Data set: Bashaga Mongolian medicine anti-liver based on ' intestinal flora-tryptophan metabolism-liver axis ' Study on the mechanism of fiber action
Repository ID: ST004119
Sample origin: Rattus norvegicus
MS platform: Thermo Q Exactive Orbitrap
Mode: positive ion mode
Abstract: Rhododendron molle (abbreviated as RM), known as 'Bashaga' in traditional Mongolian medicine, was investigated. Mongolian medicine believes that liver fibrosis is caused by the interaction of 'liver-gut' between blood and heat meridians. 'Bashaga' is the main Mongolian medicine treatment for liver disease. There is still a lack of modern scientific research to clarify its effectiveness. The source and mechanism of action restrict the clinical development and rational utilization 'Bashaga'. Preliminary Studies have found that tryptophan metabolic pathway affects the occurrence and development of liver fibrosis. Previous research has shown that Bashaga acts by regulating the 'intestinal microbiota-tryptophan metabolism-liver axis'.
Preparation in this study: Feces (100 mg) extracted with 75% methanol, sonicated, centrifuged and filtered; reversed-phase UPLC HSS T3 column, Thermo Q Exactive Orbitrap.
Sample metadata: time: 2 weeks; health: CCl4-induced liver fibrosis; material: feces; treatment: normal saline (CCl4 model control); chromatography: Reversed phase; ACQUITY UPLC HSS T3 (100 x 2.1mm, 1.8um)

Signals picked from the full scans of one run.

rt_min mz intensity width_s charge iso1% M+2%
1.81 138.480 1.3e5 15 - - -
1.81 279.897 1.3e5 12 - - -
1.81 257.248 1.2e5 23 - - -
1.81 211.931 1.2e5 21 - - -
1.81 105.935 1.2e5 19 - - -
1.81 102.949 1.2e5 23 - - -
1.81 108.914 1.1e5 19 - - -
1.81 220.884 1.1e5 19 - - -
1.81 146.974 1.1e5 23 - - -
1.81 243.900 1.1e5 11 - - -
1.81 124.957 1.0e5 21 - - -
1.81 225.886 1.0e5 21 - - -
1.85 236.150 1.9e5 13 - - -
1.85 143.997 1.9e5 46 - - -
1.85 221.963 1.8e5 42 2 48 -
1.85 156.975 1.4e5 34 - - -
1.88 219.098 5.0e5 13 - - -
1.88 242.102 3.7e5 29 - - -
1.88 140.082 2.4e5 9 - - -
1.88 172.061 2.0e5 21 - - -
1.88 201.074 1.7e5 29 - - -
1.88 113.060 1.5e5 46 - - -
1.88 125.060 1.4e5 49 - - -
1.92 188.103 3.1e5 9 - - -
1.92 172.108 2.8e5 13 - - -
1.92 102.092 2.7e5 34 - - -
1.92 218.011 2.5e5 15 - - -
1.92 324.217 1.3e5 19 - - -
1.96 174.076 2.0e6 21 1 7 -
1.96 128.071 7.4e5 27 - - -
1.96 176.972 4.4e5 46 - - -
1.96 224.140 4.1e5 23 - - -
1.96 148.097 2.7e5 21 - - -
1.96 139.982 2.4e5 34 - - -
1.96 130.098 2.3e5 19 - - -
1.96 179.972 2.0e5 30 - - -
1.96 212.113 1.9e5 23 - - -
1.99 162.076 8.3e5 19 - - -
1.99 124.087 2.6e5 11 - - -
1.99 166.050 2.2e5 25 - - -
1.99 229.144 2.0e5 36 - - -
1.99 136.022 2.0e5 50 - - -
1.99 316.103 1.4e5 17 - - -
1.99 164.034 1.3e5 44 - - -
1.99 125.096 1.2e5 40 - - -
1.99 129.066 1.2e5 23 - - -
1.99 157.123 1.1e5 38 - - -
2.03 154.086 9.1e5 8 - - -
2.03 204.044 8.6e5 9 - - -
2.03 217.155 8.6e5 10 - - -
2.03 190.108 8.5e5 10 - - -
2.03 289.140 8.2e5 10 - - -
2.03 173.092 7.4e5 9 - - -
2.03 217.130 7.1e5 8 - - -
2.03 206.103 7.1e5 23 - - -
2.03 233.113 6.9e5 10 - - -
2.03 305.135 6.4e5 10 - - -
2.03 210.076 6.3e5 9 - - -
2.03 169.990 6.0e5 12 - - -
2.03 241.975 5.7e5 10 - - -
2.03 203.114 5.5e5 10 - - -
2.03 320.145 5.3e5 12 - - -
2.03 146.093 5.0e5 10 - - -
2.03 280.139 4.6e5 12 - - -
2.03 301.151 4.5e5 9 - - -
2.03 239.139 4.5e5 9 - - -
2.03 275.124 4.1e5 10 - - -
2.03 159.113 4.1e5 13 - - -
2.03 247.129 4.0e5 9 - - -
2.03 192.123 2.9e5 9 - - -
2.03 259.985 2.8e5 10 - - -
2.03 116.967 2.8e5 44 - - -
2.03 202.108 2.7e5 11 - - -
2.03 232.003 2.7e5 11 - - -
2.03 246.146 2.6e5 9 - - -
2.03 142.087 2.5e5 15 - - -
2.03 274.140 2.5e5 15 - - -
2.03 250.129 1.8e5 21 - - -
2.03 251.021 1.8e5 15 - - -
2.03 271.129 1.8e5 15 - - -
2.03 200.092 1.6e5 13 - - -
2.03 432.172 1.6e5 11 - - -
2.03 291.119 1.5e5 13 - - -
2.03 185.129 1.3e5 17 - - -
2.03 295.263 1.2e5 42 - - -
2.03 168.077 1.2e5 19 - - -
2.06 264.144 1.8e6 10 - - -
2.06 246.134 1.8e6 10 - - -
2.06 137.059 1.8e6 8 - - -
2.06 216.207 1.7e6 8 - - -
2.06 146.118 1.5e6 8 - - -
2.06 112.051 1.5e6 8 - - -
2.06 290.135 1.4e6 8 - - -
2.06 220.118 1.4e6 10 - - -
2.06 152.071 1.3e6 8 - - -
2.06 146.154 1.3e6 8 - - -
2.06 219.134 1.2e6 8 - - -
2.06 189.124 1.2e6 8 - - -
2.06 204.123 1.1e6 8 - - -
2.06 256.082 1.1e6 8 - - -
2.06 230.970 1.1e6 8 - - -
2.06 230.114 8.5e5 12 - - -
2.06 160.097 8.2e5 8 - - -
2.06 174.113 8.1e5 15 - - -
2.06 132.114 7.9e5 10 - - -
2.06 154.050 6.8e5 8 - - -
2.06 203.103 6.1e5 10 - - -
2.06 222.088 6.1e5 10 - - -
2.06 258.109 5.4e5 21 - - -
2.06 244.093 5.3e5 8 - - -
2.06 201.124 5.3e5 8 - - -
2.06 361.172 4.9e5 8 - - -
2.06 157.097 4.9e5 10 - - -
2.06 201.087 4.6e5 10 - - -
2.06 288.144 4.6e5 19 - - -
2.06 170.081 4.4e5 19 - - -
2.06 336.156 4.3e5 15 - - -
2.06 176.092 4.3e5 8 - - -
2.06 182.081 3.9e5 8 - - -
2.06 213.124 3.8e5 8 - - -
2.06 166.087 3.6e5 17 - - -
2.06 196.061 3.5e5 17 - - -
2.06 291.155 3.3e5 15 - - -
2.06 115.051 3.2e5 10 - - -
2.06 229.962 3.1e5 8 - - -
2.06 231.134 3.0e5 10 - - -
2.06 218.139 3.0e5 10 - - -
2.06 156.077 3.0e5 12 - - -
2.06 142.063 3.0e5 10 - - -
2.06 259.129 3.0e5 10 - - -
2.06 229.119 2.9e5 10 - - -
2.06 256.129 2.8e5 10 - - -
2.06 234.134 2.7e5 8 - - -
2.06 246.061 2.7e5 13 - - -
2.06 315.155 2.7e5 15 - - -
2.06 273.144 2.6e5 12 - - -
2.06 215.103 2.6e5 10 - - -
2.06 195.077 2.6e5 6 - - -
2.06 204.077 2.5e5 8 - - -
2.06 285.108 2.4e5 10 - - -
2.06 185.092 2.4e5 12 - - -
2.06 254.125 2.4e5 8 - - -
2.06 306.155 2.4e5 12 - - -
2.06 153.102 2.4e5 12 - - -
2.06 183.113 2.4e5 17 - - -
2.06 156.102 2.2e5 12 - - -
2.06 227.139 2.1e5 15 - - -
2.06 115.076 2.0e5 36 - - -
2.06 469.064 2.0e5 8 - - -
2.06 275.160 2.0e5 12 - - -
2.06 204.980 1.9e5 12 - - -
2.06 164.071 1.7e5 23 - - -
2.06 271.140 1.7e5 12 - - -
2.06 605.101 1.6e5 10 - - -
2.06 187.002 1.5e5 17 - - -
2.06 230.103 1.4e5 13 - - -
2.06 207.966 1.2e5 19 - - -
2.10 184.965 1.3e6 8 - - -
2.10 225.991 9.8e5 8 - - -
2.10 202.975 8.4e5 8 - - -
2.10 168.113 7.7e5 15 - - -
2.10 154.061 6.6e5 8 - - -
2.10 283.140 5.0e5 10 - - -
2.10 353.207 4.6e5 8 - - -
2.10 125.071 2.0e5 15 - - -
2.10 226.975 1.5e5 38 - - -
2.10 139.112 1.2e5 33 - - -
2.10 127.076 1.2e5 44 - - -
2.13 277.140 1.4e6 15 1 10 -
2.13 265.001 3.9e5 10 - - -
2.13 308.900 2.9e5 31 - - -
2.13 109.076 2.4e5 10 - - -
2.13 140.034 2.0e5 17 - - -
2.13 331.916 1.9e5 21 - - -
2.13 256.104 1.7e5 10 - - -
2.13 109.102 1.5e5 44 - - -
2.16 104.053 7.5e5 10 - - -
2.16 244.986 6.4e5 10 - - -
2.16 145.061 5.4e5 10 - - -
2.16 127.051 3.5e5 13 - - -
2.16 228.098 3.0e5 17 - - -
2.16 124.044 2.8e5 9 - - -
2.16 125.037 2.3e5 9 - - -
2.16 161.096 1.5e5 42 - - -
2.16 238.082 1.4e5 19 - - -
2.16 102.056 1.1e5 13 - - -
2.20 274.103 1.7e6 13 1 13 -
2.20 150.055 1.1e6 13 - - -
2.20 121.040 7.3e5 10 - - -
2.20 188.128 3.0e5 17 - - -
2.20 206.139 2.9e5 25 - - -
2.20 193.097 1.3e5 9 - - -
2.20 144.113 1.3e5 9 - - -
2.20 161.973 1.2e5 13 - - -
2.20 135.029 1.1e5 12 - - -
2.20 170.097 1.0e5 42 - - -
2.23 210.088 4.0e5 11 - - -
2.23 190.119 3.9e5 18 - - -
2.23 199.976 3.1e5 15 - - -
2.23 171.077 2.4e5 23 - - -
